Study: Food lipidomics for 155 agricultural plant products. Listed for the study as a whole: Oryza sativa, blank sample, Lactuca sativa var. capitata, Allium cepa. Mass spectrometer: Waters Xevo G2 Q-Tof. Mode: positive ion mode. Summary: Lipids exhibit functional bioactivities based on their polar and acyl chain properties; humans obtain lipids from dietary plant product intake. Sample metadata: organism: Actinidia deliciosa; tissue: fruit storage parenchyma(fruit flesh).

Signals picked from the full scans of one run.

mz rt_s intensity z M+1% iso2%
690.491 356 5.8e2 - - -
167.034 356 2.8e2 - - -
1047.784 357 9.9e2 1 26 -
668.603 357 8.2e2 - - -
870.722 357 6.5e2 - - -
782.560 357 5.1e2 - - -
425.290 357 4.6e2 - - -
927.757 357 4.4e2 - - -
1048.774 357 4.4e2 - - -
944.773 357 2.5e2 - - -
697.469 357 2.5e2 - - -
877.635 357 8.4e2 - - -
427.377 357 3.0e2 - - -
870.697 358 3.7e2 - - -
839.676 358 3.4e2 - - -
945.575 358 2.9e2 - - -
930.729 358 2.3e2 - - -
125.108 359 3.0e2 - - -
947.577 359 2.5e2 - - -
898.735 360 8.0e2 - - -
840.674 360 4.7e2 - - -
1073.795 360 3.4e2 - - -
899.722 360 3.2e2 - - -
184.144 360 3.2e2 - - -
708.654 360 2.8e2 - - -
716.650 360 2.5e2 - - -
279.160 360 2.2e2 - - -
898.761 360 7.1e2 - - -
885.730 360 6.3e2 - - -
1072.797 360 5.3e2 1 80 -
819.673 360 4.9e2 1 35 -
656.565 360 4.4e2 - - -
657.580 360 4.1e2 - - -
871.717 360 3.2e2 - - -
859.726 361 4.0e2 - - -
914.735 361 2.5e2 - - -
818.689 361 9.3e2 - - -
786.594 361 7.0e2 - - -
756.559 361 6.1e2 - - -
171.150 361 5.3e2 - - -
909.749 361 5.1e2 - - -
716.527 361 5.0e2 - - -
699.247 361 4.7e2 - - -
215.014 361 3.9e2 - - -
952.796 361 1.0e3 - - -
1072.810 361 7.5e2 - - -
784.573 361 6.6e2 - - -
929.750 361 3.6e2 - - -
139.119 361 3.2e2 - - -
761.599 361 2.4e2 - - -
785.593 361 2.2e2 - - -
169.129 362 7.1e2 - - -
840.638 362 3.3e2 - - -
915.762 362 3.2e2 - - -
301.212 362 2.8e2 - - -
872.739 362 5.9e2 - - -
392.289 362 4.7e2 - - -
949.788 362 2.4e2 - - -
190.956 362 8.9e2 - - -
1073.828 362 5.6e2 - - -
854.662 362 5.3e2 - - -
828.665 362 4.0e2 - - -
940.779 362 3.3e2 - - -
819.713 362 2.9e2 - - -
780.557 362 2.6e2 - - -
699.262 362 7.1e2 - - -
149.025 362 6.2e2 - - -
782.573 362 6.2e2 - - -
700.259 362 6.2e2 - - -
215.019 362 5.0e2 - - -
938.786 362 4.7e2 - - -
980.779 362 4.4e2 - - -
701.247 362 4.3e2 - - -
1048.813 362 2.7e2 - - -
199.167 362 2.6e2 - - -
882.709 363 7.0e2 - - -
969.801 363 6.0e2 - - -
913.761 363 5.6e2 - - -
666.616 363 4.9e2 - - -
875.703 363 4.1e2 - - -
395.361 363 4.0e2 - - -
997.782 363 2.5e2 - - -
147.929 363 8.5e2 - - -
836.638 363 6.7e2 - - -
925.761 363 5.1e2 - - -
829.675 363 4.0e2 - - -
970.761 363 3.5e2 - - -
183.152 363 2.9e2 - - -
1028.820 363 2.5e2 - - -
1023.838 363 2.4e2 - - -
149.932 363 5.9e2 - - -
828.651 363 5.9e2 - - -
928.751 363 5.6e2 - - -
758.546 363 3.1e2 - - -
917.725 363 3.0e2 - - -
1074.807 363 3.0e2 - - -
873.728 363 2.9e2 - - -
301.219 363 2.8e2 - - -
851.626 363 2.6e2 - - -
981.765 363 2.6e2 - - -
706.669 363 2.3e2 - - -
948.767 363 6.3e2 - - -
1023.793 363 4.4e2 - - -
427.373 363 4.0e2 - - -
894.740 363 2.8e2 - - -
129.102 363 2.5e2 - - -
1027.811 363 2.3e2 - - -
967.785 364 7.0e2 - - -
836.653 364 6.2e2 - - -
924.762 364 5.0e2 - - -
887.716 364 4.6e2 - - -
905.728 364 4.4e2 - - -
914.746 364 3.1e2 - - -
392.288 364 3.1e2 - - -
597.490 364 2.7e2 - - -
868.694 364 8.0e2 - - -
938.773 364 7.8e2 1 85 -
885.553 364 3.8e2 - - -
899.736 364 3.8e2 - - -
920.767 364 3.0e2 - - -
759.580 364 2.3e2 - - -
1026.831 365 7.0e2 - - -
875.682 365 6.7e2 - - -
916.711 365 5.6e2 - - -
893.718 365 4.5e2 - - -
931.683 365 4.4e2 - - -
868.717 365 4.0e2 - - -
1036.806 365 4.0e2 - - -
915.726 366 7.3e2 - - -
980.799 366 5.8e2 - - -
915.694 366 5.1e2 - - -
977.765 366 4.2e2 - - -
942.786 366 3.7e2 - - -
849.655 366 3.0e2 - - -
942.768 366 5.8e2 - - -
395.368 366 4.1e2 - - -
905.674 366 3.6e2 - - -
859.710 367 7.7e2 - - -
845.693 367 6.6e2 - - -
935.744 367 6.2e2 - - -
943.746 367 5.4e2 - - -
913.742 367 4.8e2 - - -
871.701 367 4.2e2 - - -
784.562 367 3.0e2 - - -
1017.809 367 2.6e2 - - -
395.358 367 2.5e2 - - -
783.579 368 3.5e2 - - -
760.583 369 5.8e2 - - -
898.740 369 4.9e2 - - -
934.732 369 4.7e2 - - -
716.536 369 3.9e2 - - -
713.504 369 2.3e2 - - -
963.781 369 2.3e2 - - -
111.089 370 7.4e2 - - -
941.754 370 6.1e2 - - -
849.692 370 5.7e2 - - -
716.506 370 5.4e2 - - -
784.582 370 4.9e2 - - -
690.503 370 4.6e2 - - -
835.696 370 4.4e2 - - -
954.760 370 4.3e2 1 65 -
932.682 370 3.4e2 - - -
914.772 370 3.3e2 - - -
1042.859 370 3.2e2 - - -
853.636 370 3.2e2 - - -
695.452 370 2.4e2 - - -
868.734 370 2.4e2 - - -
902.753 371 5.8e2 - - -
680.648 371 5.5e2 - - -
850.719 371 3.3e2 - - -
338.338 371 2.6e2 - - -
155.116 371 2.3e2 - - -
710.669 372 1.0e3 - - -
401.289 372 9.7e2 - - -
149.021 372 7.1e2 - - -
925.757 372 5.3e2 - - -
1051.825 372 5.2e2 - - -
882.691 372 4.0e2 - - -
718.535 372 3.7e2 - - -
1000.801 372 2.7e2 - - -
714.511 373 8.4e2 - - -
909.741 373 6.7e2 - - -
982.805 373 4.7e2 - - -
786.604 374 5.8e2 - - -
758.577 374 4.0e2 - - -
170.127 375 7.9e2 - - -
877.716 375 3.1e2 - - -
716.526 375 4.8e2 - - -
854.661 375 4.7e2 - - -
841.691 375 3.7e2 1 82 -
932.764 375 3.6e2 - - -
949.614 375 3.3e2 - - -
114.091 375 3.3e2 - - -
156.139 375 2.5e2 - - -
575.507 375 2.2e2 - - -
872.732 376 6.5e2 - - -
409.290 376 5.3e2 - - -
712.499 376 3.4e2 - - -
392.290 376 3.3e2 - - -
1079.785 376 3.1e2 - - -
718.625 376 2.7e2 - - -
888.749 377 9.1e2 - - -
128.106 377 5.0e2 - - -
183.149 377 3.5e2 - - -
167.034 377 3.5e2 - - -
450.351 377 2.5e2 - - -
692.617 377 2.2e2 - - -
171.148 377 4.9e2 - - -
690.486 377 4.1e2 - - -
879.663 377 3.9e2 - - -
338.342 377 3.2e2 - - -
718.544 377 3.1e2 - - -
688.485 377 3.0e2 - - -
149.015 377 2.9e2 - - -
1028.843 377 2.7e2 - - -
949.586 377 2.4e2 1 76 -
982.759 377 2.3e2 - - -
882.716 378 8.9e2 - - -
830.674 378 4.7e2 - - -
917.722 378 4.7e2 - - -
998.807 378 3.4e2 - - -
553.437 378 3.2e2 - - -
865.684 378 6.4e2 1 57 -
188.955 378 5.9e2 - - -
884.716 378 4.9e2 - - -
889.753 378 4.7e2 - - -
788.628 378 2.9e2 - - -
1062.818 378 2.7e2 - - -
969.785 378 2.4e2 1 61 -
869.721 379 6.7e2 - - -
956.788 379 5.3e2 - - -
207.158 379 3.7e2 - - -
517.940 379 3.1e2 - - -
916.767 379 3.0e2 - - -
891.706 379 7.9e2 - - -
690.518 379 3.1e2 - - -
852.714 379 2.4e2 - - -
149.022 380 8.3e2 - - -
930.792 380 6.2e2 - - -
714.490 380 5.0e2 - - -
950.770 380 4.5e2 - - -
756.549 380 4.3e2 - - -
758.572 380 4.1e2 - - -
691.508 380 2.5e2 - - -
974.799 380 2.3e2 - - -
883.729 380 6.5e2 - - -
878.736 380 5.2e2 - - -
397.375 380 4.9e2 - - -
509.945 380 4.1e2 - - -
907.705 380 3.0e2 - - -
718.531 380 2.8e2 - - -
717.515 380 2.8e2 - - -
900.756 380 6.8e2 - - -
167.032 380 5.2e2 - - -
957.791 380 5.0e2 - - -
760.589 380 4.3e2 - - -
128.107 380 4.2e2 - - -
786.616 380 3.5e2 - - -
125.106 380 3.4e2 - - -
902.785 380 3.2e2 - - -
712.664 380 3.0e2 - - -
942.803 380 2.8e2 - - -
1075.804 380 2.7e2 - - -
916.798 380 2.7e2 - - -
744.581 380 2.6e2 - - -
843.660 380 2.5e2 - - -
1028.867 380 5.2e2 - - -
786.596 380 4.7e2 - - -
129.101 380 2.6e2 - - -
940.796 381 8.8e2 - - -
712.678 381 5.3e2 - - -
169.129 381 4.8e2 - - -
831.660 381 3.5e2 - - -
279.161 381 3.4e2 - - -
898.732 381 2.7e2 - - -
1029.869 381 8.8e2 - - -
896.739 381 6.2e2 - - -
883.704 381 6.0e2 - - -
183.146 381 4.6e2 - - -
682.679 381 4.1e2 - - -
942.829 381 3.1e2 - - -
852.730 381 3.0e2 - - -
984.829 381 2.2e2 - - -
870.712 382 4.9e2 - - -
978.769 382 4.5e2 - - -
392.282 382 3.2e2 - - -
118.084 382 2.6e2 - - -
888.766 382 9.6e2 - - -
895.741 382 6.1e2 - - -
939.767 382 4.9e2 - - -
892.710 382 4.9e2 - - -
903.757 382 4.8e2 - - -
1043.857 382 2.7e2 - - -
1038.842 382 2.6e2 - - -
861.716 382 2.5e2 - - -
873.570 383 7.2e2 - - -
930.769 383 4.9e2 - - -
782.589 383 4.5e2 - - -
937.778 383 4.5e2 - - -
891.737 383 4.2e2 - - -
983.836 383 3.9e2 - - -
926.776 383 7.8e2 - - -
915.795 383 7.4e2 - - -
918.723 383 6.3e2 - - -
980.754 383 5.4e2 - - -
784.590 383 4.5e2 - - -
151.121 383 4.4e2 - - -
714.516 383 3.4e2 - - -
279.156 383 3.2e2 - - -
142.122 383 2.7e2 - - -
1030.863 383 2.5e2 - - -
926.789 384 7.1e2 - - -
1028.837 384 5.5e2 - - -
923.753 384 4.0e2 - - -
983.793 384 3.7e2 - - -
1042.866 384 3.6e2 - - -
940.803 384 9.5e2 - - -
936.772 384 4.7e2 - - -
933.708 384 4.7e2 - - -
1030.770 384 4.5e2 - - -
966.738 384 3.6e2 - - -
139.122 384 3.0e2 - - -
969.829 384 2.7e2 - - -
931.786 384 2.4e2 - - -
979.782 385 4.4e2 - - -
882.741 385 4.4e2 - - -
111.089 385 4.7e2 - - -
1025.780 385 3.7e2 - - -
919.736 385 2.4e2 - - -
716.504 385 2.3e2 - - -
941.813 386 5.8e2 - - -
851.693 386 5.4e2 - - -
984.789 386 4.9e2 - - -
913.680 386 4.1e2 - - -
884.750 386 3.9e2 - - -
786.588 386 2.9e2 - - -
846.717 386 8.7e2 - - -
956.798 386 7.2e2 - - -
891.698 386 5.9e2 - - -
970.805 386 5.9e2 - - -
125.108 386 5.0e2 - - -
1026.825 386 4.3e2 - - -
979.729 386 2.4e2 - - -
1002.828 387 5.7e2 1 35 -
942.791 387 5.0e2 1 45 -
922.749 387 4.2e2 - - -
924.753 387 2.8e2 1 71 -
755.357 387 4.5e2 - - -
794.387 387 3.3e2 - - -
183.146 387 3.2e2 - - -
688.473 387 2.6e2 - - -
796.387 387 2.3e2 - - -
149.019 387 8.2e2 - - -
190.955 387 7.4e2 - - -
714.500 387 6.6e2 - - -
716.517 387 5.1e2 - - -
1029.863 387 3.1e2 - - -
753.369 388 8.3e2 - - -
884.722 388 5.7e2 - - -
118.088 388 3.8e2 - - -
760.576 388 3.5e2 - - -
982.810 388 2.9e2 - - -
756.560 388 2.7e2 - - -
979.801 388 2.7e2 - - -
427.367 388 2.4e2 - - -
784.609 388 5.3e2 - - -
918.730 388 4.7e2 - - -
917.709 388 4.0e2 - - -
940.813 388 4.0e2 - - -
983.817 388 3.2e2 - - -
940.772 388 6.3e2 - - -
981.767 388 5.0e2 - - -
917.763 388 3.8e2 - - -
648.446 388 2.4e2 - - -
1056.797 388 8.6e2 1 19 -
111.092 388 4.3e2 - - -
129.105 388 3.5e2 - - -
392.285 388 3.5e2 - - -
882.720 388 2.9e2 - - -
952.793 388 2.2e2 - - -
1055.780 389 6.9e2 - - -
945.765 389 5.8e2 - - -
714.515 389 4.4e2 - - -
783.575 389 3.1e2 - - -
951.771 389 5.9e2 - - -
171.151 389 4.1e2 - - -
927.765 389 2.9e2 - - -
1464.995 389 2.3e2 - - -
940.706 389 4.5e2 - - -
171.147 389 4.4e2 - - -
933.662 389 3.9e2 - - -
870.702 389 3.7e2 - - -
1462.958 389 3.2e2 - - -
301.210 389 2.8e2 - - -
1028.819 389 2.5e2 - - -
941.733 389 2.5e2 - - -
884.709 390 4.6e2 1 50 -
927.809 390 4.4e2 - - -
934.746 390 4.0e2 - - -
1042.864 390 3.2e2 - - -
